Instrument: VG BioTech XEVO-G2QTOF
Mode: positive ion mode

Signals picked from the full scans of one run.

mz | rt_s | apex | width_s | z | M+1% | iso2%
290.064 | 249 | 6.9e1 | 3 | - | - | -
449.103 | 254 | 1.9e2 | 2 | - | - | -
609.159 | 258 | 3.8e2 | 2 | - | - | -
609.183 | 258 | 2.0e2 | 2 | - | - | -
609.168 | 258 | 3.4e2 | 3 | - | - | -
627.179 | 258 | 1.2e2 | 3 | 1 | 52 | -
493.185 | 259 | 2.1e2 | 1 | - | - | -
529.209 | 259 | 1.6e2 | 2 | - | - | -
484.208 | 259 | 4.0e1 | 3 | - | - | -
648.213 | 266 | 4.9e2 | 3 | - | - | -
481.181 | 266 | 2.4e1 | 2 | - | - | -
649.204 | 267 | 2.1e2 | 2 | - | - | -
687.214 | 269 | 7.6e1 | 1 | - | - | -
834.274 | 269 | 1.7e3 | 4 | 1 | 43 | 12
706.230 | 270 | 1.1e2 | 3 | - | - | -
162.022 | 270 | 5.7e1 | 3 | - | - | -
509.177 | 271 | 7.8e1 | 2 | - | - | -
179.049 | 271 | 7.5e1 | 4 | - | - | -
145.059 | 272 | 2.1e2 | 5 | - | - | -
463.126 | 276 | 2.3e2 | 2 | - | - | -
633.235 | 280 | 9.2e1 | 1 | - | - | -
689.240 | 284 | 1.1e2 | 2 | - | - | -
819.332 | 284 | 4.3e1 | 2 | - | - | -
690.261 | 284 | 2.4e1 | 2 | - | - | -
818.281 | 284 | 7.8e2 | 3 | 1 | 37 | 21
671.253 | 285 | 5.6e1 | 1 | - | - | -
179.048 | 286 | 1.1e2 | 3 | - | - | -
820.308 | 286 | 6.2e1 | 1 | - | - | -
689.227 | 286 | 9.6e1 | 3 | - | - | -
705.226 | 289 | 1.5e2 | 1 | - | - | -
481.181 | 289 | 7.0e1 | 2 | - | - | -
145.061 | 290 | 1.2e3 | 2 | - | - | -
274.103 | 290 | 6.2e2 | 2 | - | - | -
162.018 | 290 | 6.6e1 | 3 | - | - | -
834.275 | 290 | 6.0e3 | 3 | 1 | 41 | 14
688.224 | 290 | 8.4e1 | 2 | - | - | -
179.048 | 290 | 2.7e2 | 6 | - | - | -
837.261 | 290 | 1.1e2 | 3 | 1 | 32 | -
705.269 | 290 | 2.3e1 | 3 | - | - | -
510.188 | 291 | 5.4e1 | 4 | - | - | -
837.315 | 291 | 4.8e1 | 3 | - | - | -
759.257 | 291 | 4.3e1 | 4 | - | - | -
778.257 | 294 | 6.4e2 | 4 | - | - | -
779.243 | 294 | 3.5e2 | 3 | - | - | -
217.086 | 294 | 2.1e2 | 3 | - | - | -
481.183 | 294 | 5.6e1 | 4 | - | - | -
648.215 | 296 | 4.0e1 | 3 | - | - | -
500.207 | 298 | 3.1e1 | 2 | - | - | -
835.283 | 298 | 3.5e2 | 2 | - | - | -
836.275 | 298 | 1.7e2 | 1 | - | - | -
688.212 | 298 | 2.0e1 | 1 | - | - | -
179.051 | 298 | 4.2e1 | 1 | - | - | -
760.249 | 298 | 2.8e1 | 2 | - | - | -
834.276 | 299 | 5.9e2 | 2 | - | - | -
834.268 | 300 | 3.5e2 | 1 | - | - | -
179.050 | 301 | 2.5e1 | 1 | - | - | -
607.153 | 305 | 2.0e2 | 5 | - | - | -
509.172 | 305 | 1.3e2 | 5 | - | - | -
491.156 | 311 | 3.2e1 | 6 | - | - | -
173.094 | 315 | 2.0e1 | 2 | - | - | -
511.186 | 315 | 9.0e1 | 7 | - | - | -
491.171 | 316 | 2.0e2 | 2 | - | - | -
509.181 | 316 | 9.6e2 | 4 | - | - | -
473.157 | 317 | 8.4e1 | 3 | - | - | -
171.078 | 317 | 6.3e1 | 2 | - | - | -
147.081 | 318 | 2.8e1 | 5 | - | - | -
465.185 | 319 | 8.2e1 | 5 | - | - | -
511.192 | 319 | 4.5e1 | 6 | - | - | -
592.156 | 322 | 1.3e2 | 4 | - | - | -
511.206 | 322 | 6.5e1 | 4 | - | - | -
451.169 | 322 | 5.8e1 | 5 | - | - | -
493.188 | 322 | 2.7e2 | 4 | - | - | -
593.154 | 323 | 4.7e1 | 5 | - | - | -
565.210 | 327 | 1.4e2 | 1 | - | - | -
529.199 | 330 | 1.2e2 | 4 | - | - | -
491.177 | 330 | 7.2e1 | 4 | - | - | -
509.176 | 332 | 4.6e2 | 5 | - | - | -
510.192 | 332 | 1.9e2 | 5 | - | - | -
527.193 | 332 | 1.5e3 | 5 | 1 | 30 | -
482.197 | 332 | 1.1e2 | 5 | - | - | -
429.145 | 332 | 7.2e1 | 4 | - | - | -
528.182 | 333 | 2.7e2 | 3 | - | - | -
481.177 | 333 | 1.4e2 | 5 | - | - | -
463.176 | 333 | 1.0e2 | 5 | - | - | -
69.033 | 333 | 2.8e1 | 4 | - | - | -
485.186 | 334 | 5.1e1 | 4 | - | - | -
481.191 | 334 | 2.0e2 | 7 | - | - | -
511.194 | 341 | 9.5e1 | 1 | - | - | -
510.203 | 342 | 3.7e1 | 2 | - | - | -
510.192 | 342 | 1.4e2 | 2 | - | - | -
463.177 | 342 | 7.0e1 | 3 | - | - | -
509.189 | 343 | 2.3e2 | 3 | - | - | -
511.190 | 343 | 4.2e2 | 3 | 1 | 47 | -
494.195 | 343 | 7.2e1 | 4 | - | - | -
511.174 | 344 | 1.1e2 | 4 | - | - | -
493.180 | 344 | 2.4e2 | 3 | - | - | -
511.206 | 344 | 1.9e2 | 3 | - | - | -
597.194 | 348 | 1.7e2 | 2 | - | - | -
579.199 | 348 | 2.1e1 | 1 | - | - | -
153.091 | 348 | 5.3e1 | 1 | - | - | -
